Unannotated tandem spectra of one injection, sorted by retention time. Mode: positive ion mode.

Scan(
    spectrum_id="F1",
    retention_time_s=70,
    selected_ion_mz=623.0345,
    moz=[331.9479, 455.9849, 477.9879, 540.0011, 541.0129, 623.0375],
    y=[437, 384, 583, 999, 259, 845]
)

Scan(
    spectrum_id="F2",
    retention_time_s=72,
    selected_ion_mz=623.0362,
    moz=[351.9462, 455.9898, 477.9870, 540.0037, 558.0276, 623.0362],
    y=[178, 191, 197, 999, 183, 590]
)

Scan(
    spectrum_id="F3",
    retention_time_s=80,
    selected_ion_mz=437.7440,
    moz=[70.0602, 84.0754, 98.0549, 126.0508, 127.0834, 128.0879, 129.1000, 155.0789, 173.0949, 186.1224, 188.0688, 195.1102, 207.1101, 244.1283, 252.1382, 269.1629, 283.1777, 284.1770, 312.1772, 380.2308, 381.2283, 429.2507],
    y=[399, 119, 132, 284, 999, 125, 341, 613, 93, 211, 136, 244, 112, 805, 114, 80, 512, 90, 133, 454, 119, 80]
)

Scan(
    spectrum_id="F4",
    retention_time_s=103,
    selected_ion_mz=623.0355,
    moz=[371.9697, 455.9970, 475.9931, 477.9822, 540.0122, 558.0262, 623.0342],
    y=[462, 393, 648, 717, 937, 482, 999]
)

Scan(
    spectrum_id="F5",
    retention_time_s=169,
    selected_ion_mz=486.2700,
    moz=[70.0601, 84.0767, 98.0545, 126.0501, 127.0835, 128.0881, 129.0993, 155.0793, 156.0828, 186.1242, 195.1131, 244.1302, 252.1347, 283.1751, 284.1797, 312.1829, 349.1969, 360.7076, 372.2237, 380.2309, 381.2329, 477.2843],
    y=[412, 102, 129, 214, 999, 93, 266, 749, 67, 223, 224, 525, 128, 471, 127, 117, 126, 70, 97, 566, 179, 155]
)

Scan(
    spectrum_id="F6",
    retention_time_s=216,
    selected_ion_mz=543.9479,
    moz=[70.0592, 84.0389, 101.0653, 110.0683, 146.0566, 159.0904, 188.0701, 189.0716, 205.0969, 226.1195, 255.1095, 272.1338, 283.1581, 367.2015, 367.6971, 457.2405, 465.7589, 466.2491, 471.2405, 480.2545, 530.2748, 530.7792],
    y=[438, 128, 234, 391, 217, 375, 999, 266, 174, 110, 496, 127, 106, 121, 119, 143, 105, 135, 144, 117, 307, 190]
)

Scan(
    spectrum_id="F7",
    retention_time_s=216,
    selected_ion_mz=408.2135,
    moz=[70.0599, 84.0392, 86.0922, 101.0665, 110.0670, 115.0815, 130.0599, 132.0775, 146.0564, 159.0886, 169.0983, 188.0688, 226.1170, 255.1101, 272.1333, 283.1636, 310.8398, 325.2014, 353.1996, 355.1579, 367.1964, 367.6995],
    y=[360, 403, 144, 176, 467, 208, 127, 218, 585, 256, 133, 999, 213, 319, 148, 160, 111, 116, 170, 142, 226, 248]
)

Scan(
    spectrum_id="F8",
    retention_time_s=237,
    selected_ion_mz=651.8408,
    moz=[84.0758, 86.0913, 102.0497, 120.0764, 129.0987, 130.0834, 159.0747, 173.1263, 174.1271, 185.0913, 187.0698, 200.1372, 201.1227, 213.0860, 226.1192, 240.1342, 258.1089, 261.1496, 342.1294, 386.2029, 457.2380, 470.2263],
    y=[581, 306, 83, 99, 999, 109, 88, 620, 69, 75, 113, 133, 310, 157, 108, 192, 182, 89, 99, 107, 100, 90]
)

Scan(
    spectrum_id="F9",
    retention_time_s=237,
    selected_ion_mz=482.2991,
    moz=[70.0599, 86.0908, 116.0637, 129.0993, 143.1167, 169.1313, 170.1365, 171.1086, 172.1117, 197.1269, 215.1397, 251.1248, 268.1678, 367.2432],
    y=[180, 73, 123, 70, 251, 999, 93, 112, 47, 453, 65, 47, 273, 50]
)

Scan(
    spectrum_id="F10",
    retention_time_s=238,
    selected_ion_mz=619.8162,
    moz=[70.0603, 84.0748, 86.0928, 87.0500, 120.0780, 129.0992, 130.1038, 133.0574, 173.1260, 183.1494, 187.0739, 200.1384, 201.1215, 213.0857, 227.0661, 240.1366, 244.0914, 329.1866, 342.1292, 470.2262, 528.2847, 540.0051],
    y=[209, 400, 167, 108, 148, 999, 163, 432, 657, 100, 101, 277, 228, 442, 172, 165, 113, 96, 190, 185, 101, 187]
)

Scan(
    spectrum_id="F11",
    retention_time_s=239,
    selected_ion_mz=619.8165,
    moz=[84.0765, 86.0912, 87.0507, 120.0783, 129.0992, 133.0578, 155.1154, 173.1262, 185.0925, 187.0706, 200.1370, 201.1218, 213.0855, 227.0664, 240.1339, 258.1075, 342.1304, 386.2051, 457.2427, 470.2267, 569.2882, 586.3203],
    y=[458, 244, 95, 118, 999, 426, 106, 780, 100, 104, 244, 196, 356, 165, 196, 195, 207, 163, 97, 146, 97, 142]
)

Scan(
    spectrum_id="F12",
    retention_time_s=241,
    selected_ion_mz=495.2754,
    moz=[70.0606, 72.0768, 86.0910, 106.0451, 113.0666, 173.1269, 174.1295, 185.0914, 187.1093, 195.1123, 201.1227, 212.1371, 237.1331, 254.1606, 255.1638, 284.1597, 356.2065, 373.2323, 384.2000, 389.1997, 401.2311, 454.2771],
    y=[221, 171, 396, 118, 83, 999, 140, 95, 69, 101, 86, 74, 315, 302, 123, 104, 66, 145, 118, 68, 86, 117]
)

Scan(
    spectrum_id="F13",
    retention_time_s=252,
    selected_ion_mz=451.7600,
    moz=[70.0599, 86.0915, 87.0511, 113.0674, 115.0811, 120.0766, 128.1042, 173.1272, 174.1287, 185.1005, 194.1272, 195.1123, 212.1368, 237.1342, 254.1609, 255.1625, 259.1542, 302.1708, 332.1694, 373.2356, 384.2071, 401.2304],
    y=[164, 200, 44, 74, 50, 83, 69, 999, 86, 168, 66, 79, 63, 232, 433, 54, 82, 98, 44, 113, 80, 126]
)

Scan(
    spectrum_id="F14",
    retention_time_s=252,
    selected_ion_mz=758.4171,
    moz=[70.0601, 72.0756, 86.0913, 102.0511, 129.1024, 185.1266, 187.1063, 187.1449, 188.1102, 201.0842, 230.1463, 288.1544, 289.1573, 357.1464, 375.1509, 460.2345, 527.3359, 529.2933, 589.2867, 628.3703],
    y=[91, 48, 149, 58, 42, 40, 999, 44, 91, 88, 51, 151, 42, 67, 69, 49, 69, 45, 55, 43]
)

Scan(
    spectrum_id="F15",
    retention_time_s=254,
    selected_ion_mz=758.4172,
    moz=[70.0596, 74.0539, 84.0764, 86.0917, 87.0950, 102.0508, 173.0911, 187.1064, 188.1070, 199.1054, 201.0853, 215.1383, 269.1489, 270.1061, 288.1181, 288.1564, 357.1461, 371.1898],
    y=[130, 43, 63, 125, 46, 42, 118, 999, 111, 61, 98, 44, 44, 74, 77, 151, 91, 53]
)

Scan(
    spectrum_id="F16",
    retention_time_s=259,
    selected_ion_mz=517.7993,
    moz=[84.0399, 84.0754, 86.0921, 90.0496, 102.0507, 120.0771, 121.0808, 129.0987, 155.0802, 157.1301, 173.1268, 174.1294, 177.0994, 201.0859, 201.1216, 205.0949, 228.1355, 228.1685, 300.1909, 370.2473, 481.3173, 499.3242],
    y=[296, 310, 164, 149, 355, 999, 146, 502, 80, 83, 833, 137, 156, 392, 379, 89, 87, 157, 83, 126, 99, 149]
)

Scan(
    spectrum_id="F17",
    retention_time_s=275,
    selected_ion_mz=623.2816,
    moz=[86.0921, 393.9803, 413.1441, 457.9768, 477.9915, 480.2189, 526.2252, 540.0153, 558.0056, 623.2805],
    y=[150, 150, 240, 124, 130, 190, 310, 132, 168, 999]
)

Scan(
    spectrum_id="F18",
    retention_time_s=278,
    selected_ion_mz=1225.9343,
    moz=[126.0516, 144.0634, 147.0827, 166.0496, 167.0327, 186.0773, 197.0433, 204.0862, 205.0899, 232.0801, 234.1078, 256.0803, 274.0922, 275.0960, 292.1046, 366.1407, 430.2299, 495.1809, 496.1735, 589.2860, 657.2389, 715.3660],
    y=[204, 71, 43, 58, 80, 191, 98, 617, 64, 81, 213, 109, 999, 165, 616, 86, 92, 185, 52, 50, 100, 102]
)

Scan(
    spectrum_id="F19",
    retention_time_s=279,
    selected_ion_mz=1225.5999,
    moz=[121.0252, 126.0513, 138.0538, 144.0637, 167.0320, 168.0661, 186.0735, 197.0417, 204.0856, 205.0887, 234.1089, 256.0782, 274.0917, 275.0951, 292.1031, 293.1025, 366.1409, 495.1802, 657.2292, 715.3669, 843.4591],
    y=[42, 177, 43, 49, 87, 48, 268, 100, 493, 46, 69, 65, 999, 86, 356, 44, 138, 132, 52, 61, 43]
)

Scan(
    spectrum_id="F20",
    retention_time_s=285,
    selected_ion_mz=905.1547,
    moz=[86.0920, 129.0991, 130.0464, 147.0738, 159.0895, 169.0952, 201.0860, 217.0809, 234.1084, 238.1175, 256.1300, 298.1550, 315.1803, 341.2195, 369.2140, 430.2313, 555.2906, 665.3662, 683.3876, 701.3481, 829.4465, 903.4413],
    y=[250, 191, 188, 359, 216, 157, 237, 197, 999, 263, 310, 170, 258, 149, 212, 371, 148, 161, 193, 353, 194, 213]
)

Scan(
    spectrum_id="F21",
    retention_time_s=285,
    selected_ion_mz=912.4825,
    moz=[86.0919, 129.0986, 141.0998, 147.0728, 159.0906, 169.0965, 173.0901, 201.0863, 217.0823, 234.1072, 238.1169, 256.1324, 369.2144, 375.1472, 430.2331, 494.7690, 527.3005, 555.2929, 665.3718, 715.3572, 843.4599, 903.4474],
    y=[205, 197, 164, 402, 296, 163, 211, 323, 269, 999, 204, 290, 166, 168, 531, 147, 201, 176, 160, 238, 186, 306]
)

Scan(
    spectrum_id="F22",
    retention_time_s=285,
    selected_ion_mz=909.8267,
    moz=[86.0923, 129.1008, 130.0467, 141.0995, 147.0740, 159.0897, 169.0956, 169.1315, 201.0870, 217.0821, 234.1082, 238.1198, 256.1311, 315.1801, 351.2065, 369.2143, 430.2319, 527.3035, 555.2882, 683.3870, 715.3640, 903.4436],
    y=[254, 170, 262, 127, 422, 195, 171, 132, 180, 251, 999, 204, 268, 181, 123, 184, 370, 136, 162, 146, 201, 187]
)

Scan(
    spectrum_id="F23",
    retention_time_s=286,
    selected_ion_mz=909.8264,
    moz=[70.0599, 86.0920, 129.0998, 130.0464, 141.1004, 147.0744, 159.0902, 169.0957, 173.0905, 201.0856, 217.0807, 234.1080, 238.1180, 256.1287, 298.1555, 315.1811, 351.2035, 369.2156, 430.2335, 555.2924, 715.3622, 903.4456],
    y=[186, 312, 178, 233, 152, 447, 200, 194, 181, 222, 235, 999, 224, 307, 143, 204, 170, 247, 377, 198, 263, 193]
)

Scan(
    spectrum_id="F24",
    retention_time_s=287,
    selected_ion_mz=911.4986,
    moz=[86.0923, 129.0992, 130.0470, 147.0736, 159.0901, 169.0955, 201.0875, 217.0822, 234.1080, 235.1093, 238.1179, 256.1305, 315.1811, 357.1427, 369.2130, 430.2310, 482.2628, 555.2943, 665.3652, 683.3915, 715.3646, 903.4395],
    y=[319, 144, 226, 415, 138, 140, 184, 237, 999, 133, 153, 281, 187, 150, 169, 507, 140, 140, 181, 139, 283, 189]
)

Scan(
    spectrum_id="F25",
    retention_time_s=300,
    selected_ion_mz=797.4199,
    moz=[86.0909, 116.0672, 129.1007, 169.1317, 170.1380, 197.1282, 198.1313, 200.1394, 259.1089, 312.1926, 313.2002, 316.1295, 317.1345, 345.1550, 373.1506, 374.1567, 458.2402, 459.2396, 486.2370, 486.2788, 487.2391, 583.2874],
    y=[313, 138, 89, 999, 163, 945, 94, 94, 102, 345, 85, 482, 136, 168, 880, 311, 713, 182, 749, 88, 96, 133]
)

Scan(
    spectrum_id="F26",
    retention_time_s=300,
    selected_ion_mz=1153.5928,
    moz=[169.1301, 211.1437, 262.1048, 279.1309, 326.1672, 373.1467, 407.2634, 458.2411, 472.2408, 473.2464, 474.2500, 486.2324, 487.2428, 583.2888, 668.3645, 669.3646, 682.3599],
    y=[153, 51, 72, 55, 41, 78, 61, 62, 999, 197, 45, 174, 66, 73, 149, 79, 111]
)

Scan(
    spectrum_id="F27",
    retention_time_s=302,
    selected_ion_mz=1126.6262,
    moz=[384.2042, 678.4086, 1126.6244],
    y=[34, 28, 999]
)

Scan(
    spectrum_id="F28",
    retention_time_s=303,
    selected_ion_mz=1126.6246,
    moz=[685.3552, 1126.6230],
    y=[40, 999]
)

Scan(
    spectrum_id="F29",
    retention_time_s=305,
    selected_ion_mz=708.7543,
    moz=[84.0762, 86.0917, 87.0967, 129.0992, 143.1159, 186.1212, 201.1210, 228.1341, 229.1190, 242.1843, 285.1915, 296.1948, 299.2100, 313.2247, 341.2151, 342.2039, 347.2261, 352.1609, 404.2529, 517.3422, 531.2653, 625.3981],
    y=[114, 999, 99, 629, 76, 525, 123, 244, 236, 141, 127, 76, 171, 133, 100, 254, 110, 123, 124, 77, 83, 96]
)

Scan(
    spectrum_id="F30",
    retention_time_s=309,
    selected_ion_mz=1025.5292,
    moz=[70.0593, 86.0921, 169.1303, 183.1478, 197.1269, 211.1434, 247.1286, 316.1319, 344.1826, 345.1559, 345.1864, 373.1519, 374.1558, 407.2664, 458.2416, 459.2400, 486.2342, 487.2413, 540.3013, 583.2817, 654.3607, 682.3565],
    y=[72, 103, 423, 99, 64, 160, 72, 96, 999, 67, 174, 460, 97, 62, 363, 75, 558, 122, 186, 93, 101, 126]
)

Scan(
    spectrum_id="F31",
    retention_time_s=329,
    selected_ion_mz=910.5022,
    moz=[70.0603, 86.0924, 169.1322, 170.1332, 197.1301, 229.1548, 230.1582, 282.2191, 316.1310, 317.1333, 345.1539, 373.1512, 374.1559, 425.2746, 458.2402, 459.2379, 486.2336, 487.2328, 488.2402, 583.2936, 584.3011, 682.3580],
    y=[79, 190, 791, 47, 93, 999, 130, 58, 316, 74, 126, 754, 114, 151, 419, 119, 526, 141, 57, 151, 60, 77]
)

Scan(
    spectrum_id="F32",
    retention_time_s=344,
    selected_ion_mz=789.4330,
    moz=[70.0596, 86.0920, 169.1324, 183.1483, 211.1449, 229.1539, 230.1578, 259.1092, 288.1371, 316.1293, 326.1722, 327.1333, 343.1977, 345.1550, 373.1509, 374.1533, 454.2285, 458.2391, 486.2347, 537.2700, 538.2682, 555.2762],
    y=[143, 192, 182, 111, 91, 999, 148, 190, 103, 300, 239, 94, 102, 91, 372, 90, 160, 188, 178, 243, 107, 127]
)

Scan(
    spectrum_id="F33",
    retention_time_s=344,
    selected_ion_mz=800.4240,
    moz=[86.0923, 120.0766, 169.1319, 197.1293, 229.1537, 230.1581, 259.1086, 288.1360, 316.1288, 326.1708, 373.1486, 374.1589, 454.2404, 455.2381, 458.2390, 459.2416, 480.2302, 486.2343, 593.3259, 668.3773, 676.3441, 733.3866],
    y=[204, 70, 145, 56, 999, 80, 76, 51, 232, 79, 232, 54, 52, 49, 118, 51, 60, 99, 61, 47, 49, 55]
)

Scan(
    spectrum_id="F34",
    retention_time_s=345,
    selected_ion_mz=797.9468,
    moz=[70.0579, 86.0929, 169.1295, 197.1265, 229.1535, 230.1570, 259.1066, 316.1315, 317.1353, 326.1715, 342.2395, 343.1997, 345.1554, 373.1534, 374.1555, 458.2396, 459.2448, 486.2359, 537.2684, 555.2775, 668.3513, 676.3431],
    y=[59, 113, 86, 58, 999, 108, 107, 257, 60, 112, 100, 54, 100, 328, 49, 181, 94, 111, 133, 60, 53, 75]
)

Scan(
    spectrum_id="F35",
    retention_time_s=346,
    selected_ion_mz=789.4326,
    moz=[70.0600, 86.0919, 169.1309, 183.1475, 197.1269, 229.1540, 230.1554, 231.1581, 259.1080, 288.1299, 316.1307, 326.1729, 343.1955, 345.1570, 373.1514, 440.2172, 454.2350, 458.2394, 486.2362, 537.2642, 555.2804, 650.3494],
    y=[143, 220, 187, 106, 75, 999, 98, 69, 171, 106, 287, 228, 102, 161, 364, 70, 122, 178, 156, 165, 110, 140]
)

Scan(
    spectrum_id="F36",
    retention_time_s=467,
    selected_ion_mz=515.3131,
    moz=[104.1051, 123.0403, 146.9801, 313.2748, 314.2839, 459.2504, 460.2539, 478.3245],
    y=[353, 58, 209, 258, 53, 999, 138, 50]
)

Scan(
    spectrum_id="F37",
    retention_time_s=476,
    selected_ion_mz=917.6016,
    moz=[123.0387, 137.0561, 266.2845, 311.1428, 339.2902, 340.2969, 438.2984, 462.2999, 480.3162, 482.2623, 482.3652, 483.3704, 485.2713, 544.3443, 677.9737, 789.9896],
    y=[319, 292, 292, 152, 724, 204, 457, 191, 331, 999, 452, 142, 147, 189, 245, 290]
)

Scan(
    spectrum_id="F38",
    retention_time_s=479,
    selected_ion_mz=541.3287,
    moz=[86.0902, 97.0598, 104.1029, 123.0361, 146.9790, 157.0164, 184.0757, 211.0545, 295.1583, 339.2912, 459.2399, 485.2669, 486.2658, 504.2790],
    y=[47, 76, 228, 72, 225, 49, 45, 44, 59, 174, 44, 999, 125, 70]
)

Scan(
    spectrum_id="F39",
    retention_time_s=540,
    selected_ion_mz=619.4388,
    moz=[109.1014, 169.0460, 193.0493, 193.0810, 195.0681, 195.0966, 197.0788, 279.1214, 323.1450, 329.1635, 335.1864, 540.0095, 619.4415],
    y=[36, 36, 30, 38, 30, 31, 62, 38, 37, 34, 29, 51, 999]
)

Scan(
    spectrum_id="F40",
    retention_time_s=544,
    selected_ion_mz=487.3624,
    moz=[67.0499, 97.0615, 112.0803, 123.0364, 123.1119, 179.1058, 487.3619],
    y=[19, 19, 18, 34, 20, 19, 999]
)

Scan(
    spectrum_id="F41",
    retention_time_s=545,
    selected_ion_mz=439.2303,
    moz=[89.0547, 121.0582, 123.0390, 165.0526, 179.1011, 181.0795, 195.0874, 251.1241, 437.1879],
    y=[514, 669, 999, 335, 529, 398, 281, 320, 354]
)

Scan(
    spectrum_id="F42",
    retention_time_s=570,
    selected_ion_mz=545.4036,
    moz=[123.0366, 247.1343, 545.4032],
    y=[98, 38, 999]
)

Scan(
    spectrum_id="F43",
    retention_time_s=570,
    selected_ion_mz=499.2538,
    moz=[89.0548, 121.0591, 123.0401, 137.0554, 181.0836, 191.0594, 195.0989, 209.0774, 223.0931, 235.1301, 237.1080, 251.1269, 253.1438, 255.1182, 267.1176, 309.1677],
    y=[350, 553, 999, 603, 272, 313, 460, 285, 382, 341, 341, 267, 354, 276, 341, 571]
)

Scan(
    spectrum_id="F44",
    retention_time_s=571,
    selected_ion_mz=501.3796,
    moz=[95.0827, 121.0588, 123.0409, 123.0754, 181.0810, 183.0610, 193.0811, 221.1163, 269.1398, 501.3763],
    y=[38, 45, 110, 38, 106, 33, 41, 49, 39, 999]
)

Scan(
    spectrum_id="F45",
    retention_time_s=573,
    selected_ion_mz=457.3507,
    moz=[109.0997, 121.0602, 123.0380, 137.0524, 151.0720, 196.0726, 223.0956, 255.1208, 267.1234, 457.3511],
    y=[52, 82, 58, 60, 52, 55, 62, 53, 55, 999]
)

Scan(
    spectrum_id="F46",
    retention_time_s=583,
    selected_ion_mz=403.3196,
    moz=[97.0593, 98.9805, 111.1095, 123.0411, 123.0762, 123.1120, 137.0919, 155.0079, 197.0772, 255.1159, 401.3043, 403.3184],
    y=[88, 139, 54, 53, 58, 75, 65, 97, 70, 65, 54, 999]
)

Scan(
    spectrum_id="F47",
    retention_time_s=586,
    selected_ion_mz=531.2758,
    moz=[119.0826, 120.0836, 123.0385, 133.0606, 137.0952, 181.0804, 195.0968, 197.0779, 255.1154, 263.1251],
    y=[999, 196, 61, 158, 63, 128, 44, 59, 55, 54]
)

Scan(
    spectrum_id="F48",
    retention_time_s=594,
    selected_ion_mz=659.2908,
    moz=[97.0622, 121.0547, 123.0387, 123.0802, 137.0556, 183.0623, 194.0901, 195.0967, 197.0780, 209.0775, 223.0939, 267.1206, 277.1750, 279.1545, 329.0992, 339.0314, 341.1627, 351.2303, 582.2513, 583.2474, 639.3079, 659.2877],
    y=[41, 41, 94, 32, 42, 55, 29, 29, 42, 36, 44, 34, 40, 27, 28, 32, 46, 45, 52, 48, 32, 999]
)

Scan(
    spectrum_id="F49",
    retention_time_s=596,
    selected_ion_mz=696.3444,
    moz=[337.0258, 393.0895, 525.1797, 526.1874, 581.2448, 582.2477, 637.3040, 638.3076, 659.2881, 660.2932],
    y=[83, 149, 147, 50, 580, 155, 219, 71, 999, 222]
)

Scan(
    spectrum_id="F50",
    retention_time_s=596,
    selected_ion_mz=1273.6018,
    moz=[581.2423, 582.2466, 637.3054, 638.3120, 639.3160],
    y=[305, 79, 999, 357, 103]
)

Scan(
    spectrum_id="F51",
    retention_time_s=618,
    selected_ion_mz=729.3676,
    moz=[86.0921, 123.0387, 137.0545, 181.0833, 183.0604, 184.0719, 193.0804, 211.1032, 223.0928, 251.1292, 255.1204, 295.1484, 325.1649, 329.1603, 337.2753, 339.1307, 339.2846, 369.1935, 385.1856, 387.2091, 542.4861, 543.4974],
    y=[58, 192, 87, 86, 48, 999, 102, 58, 53, 56, 85, 84, 46, 109, 89, 55, 49, 48, 48, 53, 65, 89]
)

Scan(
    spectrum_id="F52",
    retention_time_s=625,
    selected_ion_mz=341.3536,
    moz=[71.0800, 85.0985, 121.0591, 123.0426, 130.1563, 131.1611, 139.0740, 158.1865, 173.1624, 186.2215, 187.2218, 209.0768, 229.2250, 339.1519, 341.3531],
    y=[48, 63, 27, 33, 336, 44, 36, 38, 41, 351, 34, 57, 32, 27, 999]
)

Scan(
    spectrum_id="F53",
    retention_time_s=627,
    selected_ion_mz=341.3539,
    moz=[71.0800, 85.0976, 109.0983, 111.0400, 123.0375, 130.1556, 183.0612, 186.2187, 187.2232, 209.0776, 223.0926, 229.2231, 341.3539],
    y=[97, 54, 32, 32, 50, 352, 33, 388, 95, 150, 48, 46, 999]
)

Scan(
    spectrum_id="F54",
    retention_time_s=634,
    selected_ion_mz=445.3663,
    moz=[95.0808, 109.0622, 109.0960, 111.0811, 123.0394, 183.0592, 195.0939, 237.1476, 239.0852, 255.1221, 445.3659],
    y=[37, 42, 37, 95, 109, 48, 38, 55, 52, 65, 999]
)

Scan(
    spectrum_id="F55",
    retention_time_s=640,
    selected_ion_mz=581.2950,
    moz=[121.0611, 123.0394, 137.0558, 179.0658, 181.0818, 183.0634, 191.0677, 193.0866, 195.0998, 209.0780, 221.1145, 237.1101, 267.1208, 277.1431, 279.1230, 295.1170, 295.1535, 299.1378, 300.1420, 311.1497, 323.1499, 325.1627],
    y=[80, 84, 166, 60, 121, 107, 71, 57, 61, 121, 72, 58, 107, 63, 115, 57, 102, 999, 119, 66, 68, 55]
)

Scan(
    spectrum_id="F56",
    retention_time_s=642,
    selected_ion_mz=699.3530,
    moz=[121.0601, 123.0379, 123.0788, 137.0541, 163.0710, 165.0503, 177.0860, 179.0671, 181.0838, 183.0643, 184.0718, 185.0737, 193.0826, 209.0777, 237.1116, 253.1061, 255.1144, 266.2870, 267.1273, 337.1915, 339.2905, 381.1906],
    y=[64, 113, 71, 53, 50, 49, 57, 50, 138, 50, 999, 98, 66, 74, 101, 54, 73, 84, 73, 49, 68, 51]
)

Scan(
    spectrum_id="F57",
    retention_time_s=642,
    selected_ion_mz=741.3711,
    moz=[123.0377, 137.0552, 181.0797, 184.0718, 193.0814, 209.0800, 223.0891, 237.1111, 251.1246, 253.1049, 255.1213, 309.1618, 325.1642, 339.1815, 341.1543, 367.1713, 379.1724, 381.1894, 385.1840, 397.1764, 605.5423],
    y=[175, 148, 51, 999, 63, 44, 50, 82, 41, 91, 59, 46, 61, 44, 66, 51, 50, 44, 43, 41, 41]
)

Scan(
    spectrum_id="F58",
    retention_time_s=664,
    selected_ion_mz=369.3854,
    moz=[71.0803, 85.0964, 95.0436, 109.0917, 111.0408, 111.0765, 113.0574, 121.0589, 123.0397, 158.1888, 167.0654, 181.0849, 183.0617, 186.2208, 187.2280, 201.1993, 209.0796, 223.0977, 229.2282, 237.1104, 255.1220, 369.3852],
    y=[58, 154, 28, 34, 29, 28, 28, 75, 107, 480, 27, 57, 46, 520, 36, 56, 81, 29, 49, 80, 57, 999]
)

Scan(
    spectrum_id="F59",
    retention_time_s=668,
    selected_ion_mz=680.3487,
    moz=[215.1412, 223.0511, 271.2048, 279.1143, 335.1779, 453.1230, 509.1860, 510.1883, 565.2493, 621.3133, 643.2938, 644.2983],
    y=[45, 65, 53, 111, 59, 81, 205, 79, 83, 82, 999, 241]
)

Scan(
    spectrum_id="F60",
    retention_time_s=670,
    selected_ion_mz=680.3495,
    moz=[223.0514, 271.2064, 279.1129, 335.1776, 453.1238, 509.1864, 510.1901, 565.2496, 621.3127, 643.2940, 644.2961],
    y=[141, 53, 116, 65, 102, 256, 84, 76, 63, 999, 204]
)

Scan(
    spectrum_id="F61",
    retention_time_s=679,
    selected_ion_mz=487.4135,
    moz=[97.0635, 121.0562, 121.0962, 123.0392, 137.0508, 153.1263, 165.0884, 179.1098, 181.0808, 183.0618, 195.0958, 197.0751, 221.1157, 223.0989, 237.1109, 239.0868, 255.1169, 267.1196, 297.1255, 353.1944, 485.3967, 487.4135],
    y=[30, 35, 55, 146, 43, 35, 34, 44, 92, 46, 31, 55, 51, 64, 48, 36, 35, 30, 30, 31, 93, 999]
)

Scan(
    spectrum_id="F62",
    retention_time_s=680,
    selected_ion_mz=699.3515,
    moz=[109.0957, 121.0597, 123.0381, 137.0545, 153.0495, 181.0822, 184.0716, 193.0815, 209.0829, 211.0941, 237.1075, 249.1448, 253.1046, 255.1204, 267.1234, 279.1922, 295.1512, 323.1447, 339.2925, 381.1895, 383.2032, 409.2191],
    y=[52, 64, 146, 105, 46, 105, 999, 80, 46, 45, 121, 45, 47, 86, 47, 63, 45, 77, 184, 53, 50, 45]
)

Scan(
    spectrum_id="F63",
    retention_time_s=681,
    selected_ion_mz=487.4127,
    moz=[121.0568, 123.0362, 123.0783, 137.0530, 181.0800, 183.0591, 195.0998, 197.0800, 209.0736, 223.0932, 255.1140, 485.2868, 485.4011, 487.4130],
    y=[45, 101, 53, 43, 94, 59, 107, 54, 44, 49, 44, 52, 144, 999]
)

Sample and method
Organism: Homo sapiens
Mass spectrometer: maXis
Sample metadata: material: sputum; method: Bruker maXis Impact II, C18 reversed-phase LC-MS/MS; clinical group: cystic fibrosis; extract: ethyl acetate and methanol
Title: Longitudinal CF Sputum Samples
Accession: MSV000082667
